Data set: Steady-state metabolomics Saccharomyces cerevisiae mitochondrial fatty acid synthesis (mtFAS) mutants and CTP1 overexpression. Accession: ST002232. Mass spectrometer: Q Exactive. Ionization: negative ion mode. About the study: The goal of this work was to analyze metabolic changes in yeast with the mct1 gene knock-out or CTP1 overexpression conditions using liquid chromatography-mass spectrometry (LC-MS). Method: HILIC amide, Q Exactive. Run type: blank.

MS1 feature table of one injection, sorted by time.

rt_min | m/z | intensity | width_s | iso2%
5.26 | 145.040 | 1.6e6 | 1 | -
5.26 | 97.005 | 2.3e6 | 2 | -
5.26 | 103.018 | 1.7e6 | 2 | -
5.26 | 180.032 | 1.3e6 | 5 | -
5.26 | 92.029 | 9.9e5 | 2 | -
5.26 | 268.131 | 1.1e6 | 1 | -
5.27 | 106.045 | 6.2e6 | 2 | -
5.27 | 276.100 | 2.2e6 | 7 | -
5.27 | 262.084 | 1.5e6 | 2 | -
5.27 | 197.047 | 1.3e6 | 7 | -
5.27 | 253.103 | 1.1e6 | 7 | -
5.27 | 106.038 | 6.1e6 | 4 | -
5.27 | 82.041 | 4.8e6 | 4 | -
5.29 | 170.047 | 6.5e6 | 3 | -
5.29 | 117.021 | 6.3e6 | 1 | -
5.29 | 223.074 | 5.3e6 | 7 | -
5.29 | 141.021 | 5.3e6 | 1 | -
5.29 | 187.074 | 4.0e6 | 3 | -
5.29 | 238.085 | 3.7e6 | 3 | -
5.29 | 132.021 | 3.5e6 | 3 | -
5.29 | 118.005 | 3.3e6 | 1 | -
5.29 | 144.044 | 3.3e6 | 3 | -
5.29 | 124.015 | 3.0e6 | 3 | -
5.29 | 144.020 | 2.9e6 | 3 | -
5.29 | 145.016 | 2.9e6 | 1 | -
5.29 | 133.016 | 2.5e6 | 1 | -
5.29 | 186.042 | 2.5e6 | 3 | -
5.29 | 250.084 | 2.4e6 | 4 | -
5.29 | 174.042 | 2.3e6 | 1 | -
5.29 | 171.031 | 2.2e6 | 1 | -
5.29 | 227.069 | 2.2e6 | 7 | -
5.29 | 77.014 | 2.1e6 | 3 | -
5.29 | 156.032 | 2.1e6 | 1 | -
5.29 | 130.029 | 2.0e6 | 3 | -
5.29 | 279.111 | 2.0e6 | 3 | -
5.29 | 119.049 | 1.9e6 | 4 | -
5.29 | 129.033 | 1.9e6 | 5 | -
5.29 | 198.042 | 1.9e6 | 3 | -
5.29 | 167.036 | 1.8e6 | 3 | -
5.29 | 209.058 | 1.7e6 | 3 | -
5.29 | 103.018 | 1.6e6 | 2 | -
5.29 | 140.026 | 1.5e6 | 4 | -
5.29 | 142.016 | 1.5e6 | 2 | -
5.29 | 175.026 | 1.4e6 | 5 | -
5.29 | 80.002 | 1.4e6 | 4 | -
5.29 | 148.015 | 1.3e6 | 4 | -
5.29 | 277.095 | 1.2e6 | 3 | -
5.29 | 169.039 | 1.1e6 | 2 | -
5.29 | 105.034 | 9.7e5 | 3 | -
5.29 | 108.021 | 6.5e6 | 3 | -
5.29 | 102.010 | 3.0e6 | 3 | -
5.29 | 106.005 | 2.1e6 | 2 | -
5.29 | 94.005 | 1.6e6 | 3 | -
5.29 | 163.026 | 1.3e6 | 10 | -
5.29 | 109.005 | 1.2e6 | 5 | -
5.29 | 107.013 | 1.2e6 | 3 | -
5.30 | 239.069 | 1.8e6 | 5 | -
5.30 | 214.093 | 1.6e6 | 6 | -
5.30 | 134.047 | 1.0e6 | 5 | -
5.30 | 247.073 | 1.0e6 | 5 | -
5.30 | 108.040 | 4.0e6 | 3 | -
5.30 | 81.046 | 2.7e6 | 2 | -
5.30 | 176.058 | 1.9e6 | 4 | -
5.30 | 120.061 | 1.3e6 | 5 | -
5.30 | 199.082 | 1.2e6 | 3 | -
5.30 | 92.029 | 1.2e6 | 5 | -
5.31 | 147.040 | 1.4e6 | 3 | -
5.31 | 120.044 | 1.3e6 | 5 | -
5.31 | 174.031 | 1.3e6 | 2 | -
5.31 | 238.073 | 1.2e6 | 3 | -
5.31 | 164.066 | 1.2e6 | 6 | -
5.31 | 108.048 | 1.0e6 | 2 | -
5.32 | 106.046 | 4.7e6 | 3 | -
5.32 | 106.046 | 2.1e6 | 2 | -
5.32 | 114.010 | 1.9e6 | 2 | -
5.32 | 120.033 | 1.1e6 | 4 | -
5.32 | 93.021 | 1.1e6 | 1 | -
5.32 | 184.026 | 1.1e6 | 4 | -
5.33 | 91.033 | 1.8e6 | 4 | -
5.33 | 218.068 | 1.4e6 | 17 | -
5.34 | 294.111 | 1.3e6 | 2 | -
5.36 | 145.016 | 3.5e6 | 1 | -
5.36 | 133.016 | 2.6e6 | 1 | -
5.36 | 130.029 | 2.4e6 | 1 | -
5.36 | 194.047 | 1.8e6 | 2 | -
5.36 | 117.029 | 1.5e6 | 2 | -
5.36 | 128.026 | 1.5e6 | 7 | -
5.36 | 283.264 | 2.4e6 | 3 | -
5.38 | 82.041 | 5.4e6 | 5 | -
5.38 | 81.046 | 3.3e6 | 5 | -
5.39 | 82.030 | 5.6e6 | 5 | -
5.39 | 141.021 | 5.3e6 | 3 | -
5.39 | 106.038 | 5.2e6 | 2 | -
5.39 | 200.058 | 4.9e6 | 6 | -
5.39 | 188.058 | 4.8e6 | 6 | -
5.39 | 144.044 | 4.3e6 | 2 | -
5.39 | 164.047 | 4.2e6 | 13 | -
5.39 | 99.020 | 4.1e6 | 2 | -
5.39 | 132.021 | 4.0e6 | 4 | -
5.39 | 104.026 | 3.5e6 | 2 | -
